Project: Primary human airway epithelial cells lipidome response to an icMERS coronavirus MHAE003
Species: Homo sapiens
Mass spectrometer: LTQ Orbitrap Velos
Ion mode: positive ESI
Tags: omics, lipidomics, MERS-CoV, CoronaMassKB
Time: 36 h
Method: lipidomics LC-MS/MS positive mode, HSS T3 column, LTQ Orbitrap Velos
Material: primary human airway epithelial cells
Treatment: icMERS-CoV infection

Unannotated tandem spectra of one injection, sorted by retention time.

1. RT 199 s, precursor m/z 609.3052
111.9464/4%
179.9911/13%
265.3316/4%
269.1473/25%
287.1363/3%
325.7218/3%
353.8737/4%
363.3074/5%
394.3676/4%
441.9054/3%
445.0033/27%
445.7443/7%
446.4160/4%
447.3764/4%
489.3520/6%
491.9731/3%
519.1637/5%
527.2695/56%
530.5360/3%
535.5468/4%
562.8323/4%
568.5529/19%
574.7370/6%
578.1608/5%
579.6157/7%
591.4708/15%
592.6402/100%
605.9172/4%

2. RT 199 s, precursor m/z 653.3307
275.1811/4%
467.4275/2%
488.3813/7%
489.1759/52%
490.1541/3%
570.5980/8%
571.2728/78%
572.2252/5%
593.2626/4%
596.2196/4%
635.7352/7%
636.6276/100%
644.9557/2%
646.2699/2%

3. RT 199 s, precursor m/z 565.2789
483.3036/11%
505.3707/3%
543.1714/2%
547.5609/44%
548.5445/100%
549.6849/4%

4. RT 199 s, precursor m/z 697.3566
353.4333/3%
451.2435/2%
461.3167/3%
465.5220/2%
505.3622/3%
523.0844/3%
531.5012/5%
532.2979/5%
533.2066/71%
550.4738/3%
557.2072/3%
599.7721/4%
607.3610/5%
615.2061/76%
616.1336/9%
621.5250/2%
636.7485/3%
637.3741/8%
639.3579/5%
651.1995/2%
651.9839/2%
653.3016/5%
679.5808/40%
680.6530/100%
681.4221/4%

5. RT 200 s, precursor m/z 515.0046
104.9920/36%
186.9948/100%
268.9977/51%

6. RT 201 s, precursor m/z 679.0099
104.9920/10%
186.9948/40%
268.9977/100%

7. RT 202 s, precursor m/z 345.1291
104.9921/12%
123.0413/11%
128.9522/1%
137.0569/8%
139.0728/2%
154.0386/2%
164.9201/5%
179.0670/2%
180.8938/21%
180.9794/1%
181.0229/2%
183.0609/1%
197.0569/1%
197.0777/10%
199.0358/5%
211.0921/1%
213.0518/21%
213.1087/5%
255.1192/2%
262.8975/1%
262.9807/7%
271.0938/45%
271.1492/1%
281.0675/1%
290.9185/1%
315.0827/2%
345.1287/100%

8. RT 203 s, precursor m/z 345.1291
123.1137/6%
137.1203/6%
153.0819/3%
179.1613/3%
197.1086/6%
199.1131/7%
213.1315/32%
255.2105/5%
263.0770/12%
271.1831/100%
272.0088/2%
285.1676/4%
327.3736/5%
328.3328/8%

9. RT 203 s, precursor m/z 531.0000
262.2689/5%
269.1496/4%
285.2158/4%
311.3303/5%
339.3650/8%
347.0467/5%
367.2006/21%
381.4264/4%
383.4503/6%
385.2460/8%
399.3487/12%
401.3563/5%
410.4438/4%
433.1732/7%
437.3210/3%
443.3948/9%
449.1619/60%
449.9568/3%
457.4590/11%
471.3041/4%
473.1520/36%
487.1283/100%
493.4867/6%
498.6646/4%
513.4386/31%
514.2593/18%
523.0249/27%
523.9406/4%

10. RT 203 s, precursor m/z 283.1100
133.1237/67%
161.1326/3%
165.0635/2%
177.1697/100%
195.2434/21%
201.1805/2%
205.1461/12%
209.2350/87%
210.2012/3%
213.1718/6%
221.2687/13%
223.1377/16%
225.0056/14%
264.2907/2%

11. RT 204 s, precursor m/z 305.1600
103.9145/5%
106.1454/10%
124.8884/6%
132.1669/9%
155.1975/12%
164.1461/10%
164.8874/6%
175.1243/11%
177.0723/14%
185.2273/14%
193.0798/6%
201.1990/25%
204.9372/35%
215.2519/94%
216.2551/42%
218.2686/5%
235.1423/6%
247.1735/9%
248.2288/7%
259.3001/51%
264.0799/9%
271.1644/5%
284.1521/9%
287.3600/100%
296.2020/7%

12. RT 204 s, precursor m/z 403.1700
123.0411/35%
137.0568/21%
138.0626/4%
153.0848/4%
164.9197/14%
181.0831/12%
183.0626/13%
187.1430/7%
195.0987/15%
197.0567/10%
197.0778/35%
199.0361/19%
211.0723/7%
211.0932/14%
212.1873/4%
213.0215/5%
237.1057/5%
255.1194/34%
271.0939/83%
304.9712/4%
306.1750/4%
306.8522/8%
329.1306/10%
329.1585/18%
403.1678/100%
